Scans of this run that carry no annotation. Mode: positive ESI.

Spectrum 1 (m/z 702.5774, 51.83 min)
561.5508 → 100, 684.7650 → 57, 184.0896 → 17, 685.8502 → 11, 684.0693 → 7, 522.5047 → 5, 446.3791 → 4, 593.6420 → 3

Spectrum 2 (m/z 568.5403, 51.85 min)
551.6479 → 100, 550.6185 → 89, 523.6337 → 76, 510.6876 → 69, 512.4179 → 54, 532.5038 → 24, 560.0375 → 15, 511.5713 → 12, 295.3013 → 11, 533.6447 → 11, 513.4468 → 10, 267.2094 → 8, 271.2518 → 8, 294.3480 → 8

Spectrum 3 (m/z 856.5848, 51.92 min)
183.9732 → 100, 769.7323 → 19, 797.7034 → 15, 796.4201 → 4

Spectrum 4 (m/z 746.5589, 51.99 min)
183.9831 → 100, 362.2482 → 42, 184.9718 → 25, 385.2522 → 17, 186.0161 → 11, 622.5526 → 9, 728.5258 → 8, 605.6100 → 7

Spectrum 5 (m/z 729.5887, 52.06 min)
183.9894 → 100, 670.6135 → 62, 711.6177 → 12, 669.5500 → 10, 546.5372 → 9

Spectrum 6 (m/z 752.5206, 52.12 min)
611.6458 → 100, 693.6122 → 54, 569.5609 → 11, 692.8071 → 7

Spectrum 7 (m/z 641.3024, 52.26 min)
624.2083 → 100, 267.2458 → 80, 340.0244 → 35, 249.2960 → 6

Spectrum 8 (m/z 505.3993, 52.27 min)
487.5246 → 100, 488.5221 → 47, 449.6700 → 22, 496.9168 → 21, 459.7064 → 17, 379.4312 → 16, 486.6528 → 15, 469.5634 → 15, 429.3950 → 14, 165.2026 → 12, 448.4446 → 10, 463.5468 → 10, 461.5251 → 9, 259.2306 → 9

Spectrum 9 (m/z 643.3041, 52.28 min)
626.2708 → 100, 342.0639 → 25, 269.2931 → 22, 268.3274 → 17, 341.1639 → 13, 340.0704 → 12, 359.4321 → 7, 624.9195 → 6, 624.0004 → 5, 251.3183 → 3

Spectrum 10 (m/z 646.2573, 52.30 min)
628.7665 → 100, 627.7581 → 51, 629.6588 → 34, 364.1566 → 32, 202.1313 → 19, 611.8947 → 19, 409.4318 → 18, 154.8670 → 16, 540.6410 → 15, 573.8922 → 14, 338.3067 → 13, 228.2586 → 13, 359.2886 → 13, 267.1508 → 11

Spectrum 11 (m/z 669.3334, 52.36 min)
146.9817 → 100, 523.4724 → 36, 545.4533 → 19, 544.5049 → 8, 311.2947 → 4, 413.2032 → 4

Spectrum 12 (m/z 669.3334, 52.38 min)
545.6096 → 100, 544.5534 → 19, 523.5607 → 14, 651.9425 → 3

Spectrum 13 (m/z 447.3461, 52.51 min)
289.0945 → 100, 141.0050 → 71, 307.1765 → 35, 85.0481 → 21, 99.0271 → 17, 148.9344 → 8, 429.4132 → 3, 431.1483 → 3

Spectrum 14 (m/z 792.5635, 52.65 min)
607.5566 → 100, 184.0732 → 62, 609.4850 → 18, 606.5520 → 17, 605.5500 → 11, 146.9816 → 10, 733.4763 → 7, 185.0769 → 5, 587.5040 → 5, 651.5254 → 4

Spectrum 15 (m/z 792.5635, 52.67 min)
607.6931 → 100, 606.7253 → 18, 605.7030 → 13, 733.6074 → 3

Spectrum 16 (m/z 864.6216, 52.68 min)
184.0731 → 100, 207.9980 → 23, 679.5608 → 11, 125.0013 → 4, 615.4467 → 4, 657.5722 → 3, 213.0404 → 3, 629.1497 → 3, 251.0105 → 3, 329.2810 → 3, 173.1091 → 3

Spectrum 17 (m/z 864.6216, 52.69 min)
679.6468 → 100, 733.6605 → 92, 806.6000 → 39, 732.9189 → 14, 846.7358 → 3, 678.7133 → 3

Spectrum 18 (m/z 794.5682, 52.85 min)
183.9891 → 100, 609.6812 → 34, 607.6683 → 20, 608.6640 → 8, 735.6198 → 8, 611.6055 → 8, 653.7820 → 6, 734.6429 → 5, 606.8371 → 4

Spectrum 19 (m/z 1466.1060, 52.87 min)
733.6587 → 100, 732.6352 → 57, 734.6676 → 50, 747.6564 → 12, 746.6600 → 7, 748.7299 → 6, 1407.0901 → 6, 916.7098 → 5, 915.7944 → 3, 917.7440 → 3

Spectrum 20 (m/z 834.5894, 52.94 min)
184.0110 → 100, 747.6526 → 44, 185.0161 → 26, 186.0106 → 11, 649.6736 → 5

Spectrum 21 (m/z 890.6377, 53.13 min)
832.7338 → 100, 759.7342 → 85, 705.7642 → 33, 758.7025 → 28, 831.2795 → 12, 707.5550 → 7, 802.7668 → 5, 833.4510 → 4, 727.0980 → 4, 873.2426 → 4, 828.9344 → 3, 316.2334 → 3, 685.7844 → 3

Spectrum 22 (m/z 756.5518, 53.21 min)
696.5988 → 100, 184.0276 → 74, 697.5766 → 49, 572.5916 → 21, 695.6036 → 9, 573.5925 → 9, 571.5665 → 3

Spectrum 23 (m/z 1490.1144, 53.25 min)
758.6471 → 100, 732.6500 → 91, 772.6692 → 14, 746.6872 → 14, 941.6660 → 6, 1431.0894 → 6, 915.6683 → 5

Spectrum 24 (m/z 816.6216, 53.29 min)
631.7023 → 100, 675.6142 → 45, 758.7114 → 11, 630.8407 → 10, 184.0022 → 8, 757.5886 → 7, 718.6218 → 6, 629.6995 → 3

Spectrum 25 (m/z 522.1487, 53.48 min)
281.0509 → 100, 299.0615 → 94, 149.0447 → 63, 344.9762 → 28, 415.0364 → 27, 326.9656 → 14, 221.0843 → 14, 341.0172 → 12, 167.0553 → 12, 359.0281 → 11, 147.0655 → 11, 239.0949 → 6, 184.0732 → 4

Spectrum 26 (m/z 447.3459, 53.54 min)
289.1383 → 100, 141.0708 → 83, 307.1933 → 36, 85.0241 → 25, 99.0415 → 19, 148.9582 → 9, 431.1158 → 5

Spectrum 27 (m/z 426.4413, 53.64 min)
408.4443 → 100, 409.4682 → 38, 384.4410 → 16, 370.3889 → 13, 417.8945 → 11, 369.4524 → 9, 356.3805 → 8, 354.1934 → 6, 366.2744 → 6, 109.0936 → 5, 380.6588 → 5, 314.2773 → 5, 355.3649 → 4, 236.2430 → 3

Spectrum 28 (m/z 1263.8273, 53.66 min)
972.8161 → 100, 970.8125 → 88, 971.8297 → 49, 956.9695 → 46, 954.8604 → 42, 969.8460 → 36, 1220.0498 → 16, 560.2832 → 14, 1205.6229 → 13, 680.4402 → 11, 550.5965 → 9, 1110.8746 → 8, 653.8809 → 6, 754.7238 → 4

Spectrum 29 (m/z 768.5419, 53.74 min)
184.0732 → 100, 627.5251 → 21, 185.0767 → 17, 264.2681 → 10, 265.2715 → 7, 186.0775 → 6, 340.2923 → 5

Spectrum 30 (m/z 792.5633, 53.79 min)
184.0733 → 100, 607.5569 → 17, 264.2683 → 11, 651.5314 → 9, 606.5538 → 3

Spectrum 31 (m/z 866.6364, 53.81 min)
184.0733 → 100, 683.4016 → 14, 681.5817 → 12, 284.1678 → 4

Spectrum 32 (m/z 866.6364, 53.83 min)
681.6978 → 100, 808.7207 → 75, 683.4691 → 11, 725.7056 → 6, 184.1047 → 5, 807.5913 → 5, 781.7167 → 4

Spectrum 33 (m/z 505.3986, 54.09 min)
488.6507 → 100, 355.1516 → 68, 446.4162 → 33, 221.2023 → 32, 283.2146 → 26, 417.1839 → 26, 445.3890 → 25, 281.0742 → 22, 439.4756 → 21, 447.7291 → 16, 459.6830 → 15, 425.0110 → 14, 338.3655 → 14, 379.4103 → 13

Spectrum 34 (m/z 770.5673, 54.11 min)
184.0544 → 100, 629.6523 → 25, 711.6271 → 15, 627.7590 → 9, 727.6000 → 5, 628.6182 → 5, 710.6548 → 5, 647.7026 → 3

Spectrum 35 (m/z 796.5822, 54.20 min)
183.9684 → 100, 737.5604 → 46, 655.6777 → 12, 753.6870 → 4

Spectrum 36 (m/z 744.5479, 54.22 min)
603.6194 → 100, 184.0082 → 18, 602.6670 → 13, 601.6414 → 8

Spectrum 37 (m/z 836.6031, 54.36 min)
184.0146 → 100, 185.0013 → 27, 651.7644 → 23, 262.1262 → 9, 186.0229 → 8, 754.7379 → 8, 749.7683 → 4, 678.6547 → 4

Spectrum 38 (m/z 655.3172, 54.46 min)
281.2527 → 100, 638.4513 → 66, 339.9965 → 42, 637.7948 → 31, 636.8003 → 13, 263.3048 → 10, 597.6770 → 9, 371.4291 → 6, 341.3703 → 5, 599.6909 → 4, 283.2912 → 4, 151.1356 → 3

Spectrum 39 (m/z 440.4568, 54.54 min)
423.5060 → 100, 410.6995 → 8, 356.3734 → 6, 380.6837 → 6, 111.1182 → 5, 334.1847 → 5, 303.1800 → 5, 370.4461 → 5, 183.2130 → 4, 364.1081 → 4, 240.2590 → 4, 385.2782 → 4, 365.4348 → 3

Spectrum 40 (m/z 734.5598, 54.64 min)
183.9526 → 100, 184.9634 → 28, 185.9640 → 10

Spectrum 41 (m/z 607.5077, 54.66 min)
495.2653 → 100, 551.3285 → 24, 439.2029 → 22, 95.0852 → 6, 279.2682 → 6, 109.1010 → 5, 135.1168 → 3, 97.1009 → 3

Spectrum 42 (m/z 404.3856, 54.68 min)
404.3868 → 100, 376.3934 → 4, 149.9458 → 3, 191.9973 → 3, 272.9146 → 3

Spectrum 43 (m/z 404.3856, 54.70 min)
387.3754 → 100, 386.3896 → 35, 351.3567 → 34, 330.1544 → 25, 348.2672 → 18, 368.7137 → 18, 265.2744 → 18, 362.3614 → 17, 168.1717 → 15, 341.6938 → 15, 96.9858 → 10, 394.9377 → 9, 129.0793 → 9, 395.7952 → 9

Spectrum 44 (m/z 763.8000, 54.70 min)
184.0732 → 100, 185.0769 → 24, 186.0775 → 18, 623.5010 → 13, 164.0082 → 12, 601.5190 → 10, 578.5225 → 8, 120.9660 → 6, 382.4041 → 3

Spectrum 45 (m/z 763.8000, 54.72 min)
578.6441 → 100, 721.6450 → 72, 382.4476 → 66, 623.6574 → 56, 184.0671 → 21, 705.6276 → 16, 577.6694 → 11, 745.7904 → 9, 622.7222 → 8, 376.3775 → 6, 378.4031 → 5, 377.3855 → 4, 403.3110 → 4, 402.4149 → 4

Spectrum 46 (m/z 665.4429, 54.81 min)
647.5899 → 100, 648.6502 → 85, 630.6812 → 75, 609.5128 → 50, 184.0501 → 29, 646.7625 → 24, 607.5615 → 23, 553.5392 → 9, 589.8542 → 8, 515.8657 → 8, 650.1414 → 8, 524.5701 → 7, 605.7114 → 7, 352.4278 → 6

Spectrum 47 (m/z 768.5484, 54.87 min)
627.6143 → 100, 709.5433 → 34, 626.7096 → 19, 585.5599 → 9, 625.6093 → 7

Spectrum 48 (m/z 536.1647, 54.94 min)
149.0448 → 100, 281.0510 → 90, 299.0616 → 86, 282.0515 → 74, 300.0618 → 70, 345.9763 → 30, 344.9761 → 26, 301.0588 → 25, 283.0482 → 24, 416.0368 → 21, 150.0437 → 19, 167.0553 → 19, 221.0843 → 18, 147.0656 → 15

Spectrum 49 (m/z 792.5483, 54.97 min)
651.6163 → 100, 607.6861 → 39, 183.9941 → 15, 606.6846 → 9, 605.6774 → 5

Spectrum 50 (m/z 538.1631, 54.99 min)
417.0349 → 100, 301.0590 → 97, 283.0484 → 95, 149.0448 → 94, 281.0511 → 90, 299.0616 → 78, 282.0513 → 40, 300.0622 → 39, 346.9741 → 29, 151.0415 → 27, 361.0259 → 18, 343.0158 → 17, 416.0367 → 17, 221.0842 → 16

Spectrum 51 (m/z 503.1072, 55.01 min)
149.0448 → 100, 281.0512 → 78, 299.0618 → 73, 415.0368 → 49, 344.9765 → 44, 221.0844 → 25, 326.9659 → 22, 359.0286 → 19, 341.0177 → 19, 167.0554 → 17, 147.0656 → 16, 239.0949 → 10

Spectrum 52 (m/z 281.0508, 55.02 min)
265.1404 → 100, 207.0053 → 47, 239.0450 → 43, 152.1864 → 32, 169.1709 → 29, 262.2822 → 29, 267.0468 → 28, 99.0165 → 24, 99.9478 → 20, 167.0455 → 17, 181.1156 → 16, 205.1073 → 14, 111.1435 → 11, 153.0385 → 7

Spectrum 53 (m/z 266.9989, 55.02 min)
224.9789 → 100, 223.9779 → 25, 251.9897 → 12, 248.9818 → 10, 205.7621 → 8, 249.9908 → 7, 106.0882 → 6, 250.8809 → 6, 159.9392 → 6

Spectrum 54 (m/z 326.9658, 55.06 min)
251.0230 → 100, 308.3822 → 40, 271.2079 → 34, 173.1475 → 27, 122.1627 → 20, 285.0036 → 12, 264.2505 → 12, 131.0750 → 11, 133.1259 → 10, 101.0794 → 9, 175.0066 → 8, 309.7640 → 5

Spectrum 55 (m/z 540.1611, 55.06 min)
283.0482 → 100, 301.0590 → 92, 419.0323 → 83, 149.0448 → 64, 151.0415 → 52, 303.0565 → 40, 285.0457 → 39, 284.0488 → 35, 302.0590 → 34, 417.0349 → 28, 282.0513 → 28, 281.0508 → 27, 418.0349 → 27, 300.0620 → 26

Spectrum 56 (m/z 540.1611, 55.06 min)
523.1722 → 100, 507.2159 → 47, 283.0941 → 11, 285.0896 → 6, 506.3403 → 5, 284.1151 → 4, 301.0928 → 4, 281.1939 → 4

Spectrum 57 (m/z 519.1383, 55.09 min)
281.0511 → 100, 299.0619 → 91, 149.0449 → 78, 344.9763 → 34, 415.0370 → 25, 326.9651 → 16, 359.0290 → 15, 221.0849 → 15, 167.0558 → 12, 147.0658 → 11, 341.0170 → 10, 223.0633 → 9, 239.0955 → 7, 225.0425 → 7

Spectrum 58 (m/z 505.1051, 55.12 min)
149.0448 → 100, 417.0348 → 90, 283.0482 → 54, 301.0592 → 46, 281.0512 → 46, 299.0616 → 41, 346.9736 → 33, 151.0415 → 28, 147.0656 → 21, 282.0516 → 20, 300.0618 → 19, 221.0843 → 19, 343.0150 → 18, 328.9633 → 18

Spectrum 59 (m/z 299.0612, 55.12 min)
292.8267 → 100, 272.9583 → 91, 182.1094 → 88, 119.0068 → 88, 179.1260 → 87, 212.2421 → 87, 207.2446 → 78

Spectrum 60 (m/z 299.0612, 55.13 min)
281.2068 → 100, 283.1000 → 40, 197.1086 → 35, 271.2374 → 27, 253.2343 → 26, 200.1581 → 24, 257.3073 → 22, 199.0929 → 21, 157.1566 → 20, 225.2397 → 19, 258.0900 → 19, 182.0246 → 18, 264.2791 → 17, 71.0893 → 12

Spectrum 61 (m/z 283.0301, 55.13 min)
265.2762 → 100, 267.0332 → 35, 219.1944 → 22, 149.1255 → 21, 266.2849 → 20, 181.0056 → 16, 221.2630 → 15, 133.0946 → 14, 269.9449 → 11, 99.0087 → 10, 247.2866 → 10, 141.0145 → 9, 135.1582 → 9, 250.9320 → 7

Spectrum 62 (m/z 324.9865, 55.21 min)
324.9863 → 100, 309.9613 → 1

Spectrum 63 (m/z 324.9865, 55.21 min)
307.3156 → 100, 265.2369 → 35, 306.3376 → 33, 289.2874 → 24, 267.2911 → 9, 151.0901 → 8, 210.1984 → 8, 126.0947 → 7, 219.1128 → 7, 217.2764 → 7, 269.3356 → 6, 117.0968 → 6, 237.2477 → 5, 109.1134 → 5

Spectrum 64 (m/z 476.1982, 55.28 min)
221.0842 → 100, 225.0428 → 83, 149.0447 → 80, 281.0509 → 46, 299.0615 → 45, 295.1027 → 41, 239.0949 → 39, 369.1212 → 17, 167.0552 → 15, 207.0320 → 14, 147.0654 → 14, 355.0696 → 7, 313.1133 → 5, 209.0119 → 4

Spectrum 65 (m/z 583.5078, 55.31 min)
279.3097 → 100, 565.6406 → 40, 269.2117 → 26, 285.1905 → 18, 491.6753 → 13, 527.5781 → 12, 203.1676 → 10, 271.2937 → 9, 267.3022 → 7, 199.1783 → 7, 261.3119 → 6, 135.0016 → 5, 130.9716 → 5, 297.3633 → 5

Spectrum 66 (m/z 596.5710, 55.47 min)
538.4978 → 100, 520.5616 → 41, 579.6362 → 25, 578.6397 → 20, 577.8715 → 8, 540.7093 → 3, 561.6689 → 3

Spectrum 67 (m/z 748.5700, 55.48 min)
184.0470 → 100, 364.3223 → 47, 185.0234 → 26, 385.3500 → 23, 186.0644 → 9, 705.7119 → 9, 730.6325 → 9, 704.6522 → 9, 624.6530 → 6

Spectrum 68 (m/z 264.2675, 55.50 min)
132.0903 → 100, 133.1396 → 64, 247.2820 → 48, 246.2278 → 35, 135.1570 → 29, 95.0155 → 15, 222.1339 → 12, 177.1700 → 12, 121.0686 → 11, 149.1061 → 8, 109.0942 → 7, 203.2024 → 5, 234.1875 → 5, 164.9427 → 5

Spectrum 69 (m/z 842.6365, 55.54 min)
657.6682 → 100, 783.6384 → 13, 784.7087 → 11, 656.7449 → 4, 701.7473 → 4, 655.8048 → 3

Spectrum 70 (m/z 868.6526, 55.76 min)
184.0730 → 100, 683.5948 → 16, 490.3310 → 15, 306.0095 → 13, 478.3295 → 8, 504.3452 → 6, 685.5078 → 6, 456.4204 → 4, 472.4529 → 4, 591.7788 → 4, 519.8156 → 4, 481.9060 → 4, 157.8141 → 4, 238.2470 → 4

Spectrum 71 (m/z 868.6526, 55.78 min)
683.6748 → 100, 810.6679 → 35, 727.7299 → 13, 808.5876 → 12, 809.6866 → 8, 490.3487 → 4, 600.3730 → 4

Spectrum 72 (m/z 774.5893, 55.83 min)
184.0301 → 100, 730.6662 → 23, 185.0108 → 23, 731.6505 → 13, 650.7537 → 7, 186.0395 → 5, 390.3840 → 5, 632.6702 → 4, 649.6888 → 3

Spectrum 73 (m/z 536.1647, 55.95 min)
281.0510 → 100, 299.0616 → 96, 149.0448 → 72, 344.9762 → 35, 479.2702 → 26, 415.0365 → 23, 326.9655 → 16, 221.0842 → 16, 341.0175 → 14, 359.0284 → 13, 167.0554 → 12, 147.0656 → 11, 225.0430 → 11, 223.0636 → 10

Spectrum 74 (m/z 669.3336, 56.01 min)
295.2788 → 100, 652.4321 → 65, 340.0828 → 36, 651.7981 → 21, 277.3470 → 21, 650.4399 → 4

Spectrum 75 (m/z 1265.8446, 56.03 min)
1248.0270 → 100, 957.8688 → 52, 956.9612 → 36, 812.0287 → 34, 597.6996 → 25, 958.8790 → 25, 795.8649 → 20, 616.8511 → 15, 1062.9347 → 15, 633.6086 → 14, 1237.3376 → 14, 1229.9697 → 13, 1247.1896 → 12, 860.9073 → 12

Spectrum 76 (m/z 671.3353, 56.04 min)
654.3856 → 100, 342.0942 → 24, 297.2956 → 23, 340.1264 → 21, 341.0241 → 8, 652.9114 → 7, 651.9144 → 4, 278.2383 → 3

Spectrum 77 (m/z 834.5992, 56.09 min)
184.0296 → 100, 774.6707 → 30, 775.6840 → 24, 650.6771 → 7, 651.7116 → 6, 773.6617 → 3

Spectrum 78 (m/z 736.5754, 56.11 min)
184.0735 → 100, 185.0769 → 25, 186.0777 → 10, 124.9998 → 3

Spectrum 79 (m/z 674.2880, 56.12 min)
364.3452 → 100, 656.4959 → 63, 657.4766 → 43, 339.4083 → 8, 336.2734 → 7, 614.7010 → 7, 638.9090 → 6, 556.7184 → 5, 639.9370 → 4, 342.0396 → 4, 279.3165 → 4, 617.6052 → 4, 344.1983 → 4, 390.3681 → 4

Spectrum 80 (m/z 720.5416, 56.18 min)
184.0086 → 100, 184.9841 → 17, 578.5880 → 10, 579.5836 → 6

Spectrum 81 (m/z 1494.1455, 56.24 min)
760.7170 → 100, 734.6964 → 91, 774.7183 → 14, 748.7106 → 13, 943.7651 → 6, 917.7397 → 6, 1435.2052 → 6

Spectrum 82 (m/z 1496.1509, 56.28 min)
761.7164 → 100, 735.6949 → 90, 760.6991 → 61, 734.7118 → 56, 762.7095 → 49, 736.6737 → 38, 775.7277 → 13, 749.6912 → 13, 1437.2050 → 10, 774.6975 → 8, 748.6910 → 8, 776.6830 → 7, 750.6892 → 6, 918.7993 → 5

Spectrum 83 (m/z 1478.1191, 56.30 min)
718.6809 → 100, 760.6572 → 75, 744.6998 → 16, 774.6536 → 13, 943.7424 → 10, 732.6135 → 9, 734.6425 → 8, 718.0512 → 6, 1419.2178 → 5

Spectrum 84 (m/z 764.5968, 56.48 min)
184.0733 → 100, 185.0768 → 42, 186.0776 → 40, 187.0811 → 9, 124.9996 → 7

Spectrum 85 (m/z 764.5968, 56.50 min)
184.0356 → 100, 185.0322 → 51, 186.0145 → 46, 187.1207 → 12, 705.6688 → 9, 378.3569 → 7, 746.8410 → 4, 623.7684 → 4

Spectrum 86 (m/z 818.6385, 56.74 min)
760.6711 → 100, 633.6572 → 44, 183.9897 → 44, 677.7079 → 37, 759.6553 → 33

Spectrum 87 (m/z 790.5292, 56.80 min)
184.0734 → 100, 649.5167 → 89, 164.0083 → 36, 185.0770 → 33, 186.0777 → 27, 627.5343 → 23, 120.9660 → 21, 341.3049 → 12, 747.4930 → 9, 605.5507 → 7, 463.2217 → 5, 187.0812 → 4, 124.9997 → 4, 443.2531 → 4

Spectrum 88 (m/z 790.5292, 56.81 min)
747.6349 → 100, 649.6815 → 100, 184.0540 → 26, 185.0354 → 10, 605.7076 → 9, 186.0491 → 7, 731.6895 → 7, 667.7305 → 6

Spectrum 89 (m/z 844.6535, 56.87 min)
786.6916 → 100, 659.6690 → 67, 703.7346 → 52, 785.6337 → 36, 184.0223 → 16, 826.6528 → 7, 661.6877 → 7, 658.7883 → 6, 784.6860 → 6, 504.4751 → 4

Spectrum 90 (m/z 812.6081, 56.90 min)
183.9938 → 100, 184.9894 → 19, 752.5775 → 11, 753.6298 → 4, 186.0088 → 4

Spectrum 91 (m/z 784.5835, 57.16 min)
724.5922 → 100, 725.5442 → 36, 183.9846 → 34, 600.5767 → 20, 723.7838 → 13, 601.5869 → 7, 599.6135 → 4

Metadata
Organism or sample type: Homo sapiens
Mass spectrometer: LTQ Orbitrap Velos
Preparation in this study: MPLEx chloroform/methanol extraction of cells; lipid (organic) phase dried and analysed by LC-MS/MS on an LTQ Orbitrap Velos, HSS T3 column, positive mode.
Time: 12 h
Method: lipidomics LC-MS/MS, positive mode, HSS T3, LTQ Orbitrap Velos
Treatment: icMERS-CoV infection
Material: primary lung fibroblasts
Project: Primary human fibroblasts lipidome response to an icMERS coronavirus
